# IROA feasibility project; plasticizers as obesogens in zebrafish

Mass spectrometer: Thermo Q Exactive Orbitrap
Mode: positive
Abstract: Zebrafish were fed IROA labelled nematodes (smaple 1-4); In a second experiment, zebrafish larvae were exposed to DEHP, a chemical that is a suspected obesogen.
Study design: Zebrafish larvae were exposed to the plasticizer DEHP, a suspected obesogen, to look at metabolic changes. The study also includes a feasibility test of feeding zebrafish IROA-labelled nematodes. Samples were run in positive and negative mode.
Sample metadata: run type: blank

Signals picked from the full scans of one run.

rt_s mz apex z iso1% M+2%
756 201.589 1.8e4 - - -
757 310.257 3.5e4 - - -
757 87.081 2.2e4 - - -
757 181.122 9.9e4 1 17 -
757 241.142 7.6e4 1 16 -
757 89.507 7.6e4 - - -
757 181.075 2.4e4 - - -
757 170.570 1.9e4 - - -
757 281.174 1.6e4 - - -
757 235.132 3.5e4 - - -
758 548.154 2.3e4 2 76 -
759 85.101 5.4e4 - - -
759 71.086 1.8e4 - - -
759 173.154 1.7e4 - - -
759 598.449 1.0e5 1 38 10
759 293.152 5.0e4 - - -
759 253.106 2.4e4 - - -
759 186.185 2.4e4 - - -
760 603.409 2.0e4 - - -
760 263.162 1.9e4 - - -
760 581.423 2.7e4 1 41 -
761 239.127 4.6e4 - - -
761 267.194 3.3e4 - - -
761 330.227 9.9e4 1 13 -
761 217.104 6.3e4 2 20 -
761 335.183 4.4e4 1 25 -
761 288.289 7.6e4 1 21 -
761 225.111 2.3e4 - - -
762 288.254 1.6e4 - - -
762 111.055 2.1e4 - - -
762 219.138 1.7e4 - - -
763 84.058 1.6e4 - - -
763 219.195 1.1e5 1 13 -
763 299.256 7.9e4 1 24 -
763 236.222 6.6e4 1 14 -
763 317.268 4.2e4 - - -
763 339.250 3.2e4 - - -
763 241.178 2.3e4 - - -
763 195.137 2.0e4 - - -
763 281.247 3.7e4 - - -
764 73.532 3.1e4 - - -
764 290.209 2.5e4 - - -
764 268.227 1.7e4 - - -
764 243.195 1.6e4 - - -
764 83.517 2.5e4 - - -
764 89.507 7.2e4 - - -
765 244.226 4.1e4 - - -
765 91.542 1.6e4 - - -
765 200.237 4.3e4 - - -
765 84.058 2.0e4 - - -
765 186.185 4.2e4 - - -
765 73.532 3.2e4 - - -
765 249.147 1.7e4 - - -
766 187.585 3.6e4 2 26 -
766 102.062 3.5e4 - - -
766 374.164 3.2e4 - - -
766 101.023 2.1e4 - - -
766 339.152 5.3e4 1 18 -
766 221.117 3.4e4 - - -
766 239.127 2.5e4 - - -
766 397.111 2.4e4 - - -
766 200.110 1.9e4 - - -
766 196.591 7.7e4 2 20 -
766 225.148 7.1e4 1 17 -
766 460.269 6.2e4 1 29 -
766 233.210 3.4e4 - - -
766 446.254 2.6e4 - - -
766 277.178 2.3e4 - - -
766 228.612 2.1e4 - - -
766 312.216 1.9e4 - - -
766 235.168 1.8e4 - - -
767 432.237 7.8e4 1 29 -
767 453.166 5.6e4 1 36 -
767 119.086 1.8e4 - - -
767 415.212 1.1e5 1 24 -
767 339.250 6.5e4 1 19 -
767 219.138 3.6e4 - - -
767 102.028 2.6e4 - - -
767 241.215 2.3e4 - - -
767 84.058 1.9e4 - - -
767 265.178 1.8e4 - - -
768 171.138 1.2e5 1 14 -
768 153.127 6.5e4 - - -
768 334.294 4.6e4 1 19 -
768 263.237 2.5e4 - - -
768 158.040 1.8e4 - - -
768 332.119 1.2e5 1 27 17
768 82.537 1.2e5 - - -
768 315.092 5.4e4 1 28 14
768 198.535 1.6e4 - - -
768 219.174 1.1e5 1 16 -
768 224.063 2.8e4 - - -
768 197.537 1.0e5 2 30 -
768 353.048 3.9e4 1 27 18
769 235.132 2.8e4 - - -
770 183.174 4.2e4 - - -
770 299.185 2.0e4 - - -
771 239.164 1.8e4 - - -
771 89.507 7.1e4 - - -
771 353.144 4.7e4 - - -
772 79.018 1.4e5 - - -
772 249.182 1.3e5 1 10 -
772 244.226 5.0e4 - - -
772 457.203 1.7e4 - - -
773 321.263 2.4e4 - - -
773 200.201 1.2e5 1 13 -
773 155.106 3.7e4 - - -
773 338.289 3.6e4 1 29 -
773 239.127 2.0e4 - - -
773 244.154 1.7e4 - - -
773 227.128 1.2e5 1 12 -
773 249.109 1.0e5 1 13 -
773 227.164 8.9e4 1 16 -
773 209.154 4.2e4 - - -
773 572.436 3.4e4 1 33 -
773 243.195 1.9e4 - - -
773 343.244 1.7e4 - - -
774 441.360 1.7e4 - - -
774 223.169 5.0e4 - - -
774 167.107 3.7e4 - - -
775 288.289 5.7e4 1 19 -
775 231.158 5.5e4 - - -
775 253.141 4.4e4 - - -
775 233.153 1.9e4 - - -
775 165.091 1.7e4 - - -
775 299.220 1.2e5 1 16 -
775 294.262 1.1e5 1 18 -
775 277.237 1.1e5 1 18 -
775 84.058 2.2e4 - - -
775 186.185 2.1e4 - - -
776 79.018 1.3e5 - - -
776 240.195 1.6e4 - - -
776 199.169 7.8e4 - - -
776 528.410 6.3e4 1 29 -
776 245.150 3.5e4 - - -
776 89.507 6.6e4 - - -
776 83.517 2.2e4 - - -
777 79.018 1.3e5 - - -
777 185.153 8.1e4 - - -
777 182.009 2.7e4 - - -
777 265.179 9.4e4 1 20 -
777 73.532 3.0e4 - - -
778 396.242 1.7e4 - - -
778 657.497 1.6e4 - - -
778 263.237 6.7e4 1 16 -
778 167.143 2.5e4 - - -
778 198.625 2.3e4 - - -
778 207.630 2.0e4 - - -
778 361.232 1.7e4 - - -
778 467.356 1.6e4 - - -
778 287.221 3.4e4 - - -
778 244.263 2.8e4 - - -
778 187.148 2.0e4 - - -
779 484.382 1.1e5 1 32 -
779 656.491 4.3e4 - - -
779 107.070 3.9e4 - - -
779 234.162 1.7e4 - - -
779 250.238 7.9e4 1 15 -
779 337.162 1.6e4 - - -
779 127.112 3.6e4 - - -
780 241.107 7.6e4 1 14 -
780 215.163 6.5e4 - - -
780 205.158 3.6e4 - - -
780 286.309 3.0e4 - - -
780 237.145 2.2e4 - - -
780 179.179 1.6e4 - - -
780 79.018 1.3e5 - - -
780 233.190 1.0e5 1 19 -
781 84.058 2.2e4 - - -
781 227.200 7.3e4 1 14 -
781 170.055 3.2e4 - - -
781 423.330 2.7e4 1 25 -
781 285.205 2.1e4 - - -
782 99.014 2.6e4 - - -
782 256.263 5.4e4 1 16 -
782 445.312 3.0e4 1 26 -
782 378.212 3.0e4 - - -
782 209.190 1.9e4 - - -
782 292.256 1.6e4 - - -
782 383.166 1.7e4 - - -
782 241.180 3.1e4 - - -
783 281.172 6.3e4 1 15 -
783 89.506 6.2e4 - - -
783 82.022 4.9e4 - - -
783 190.099 3.3e4 - - -
783 316.284 2.6e4 - - -
783 102.028 2.4e4 - - -
783 307.188 6.1e4 1 21 -
783 203.127 2.3e4 - - -
784 79.018 1.2e5 - - -
784 267.194 1.9e4 - - -
784 158.096 1.7e4 - - -
784 401.287 7.1e4 1 28 -
784 379.303 5.2e4 - - -
785 457.203 2.9e4 - - -
785 302.232 1.9e4 - - -
785 197.190 6.7e4 1 15 -
785 79.018 1.1e5 - - -
786 89.507 6.0e4 - - -
786 252.196 4.7e4 1 15 -
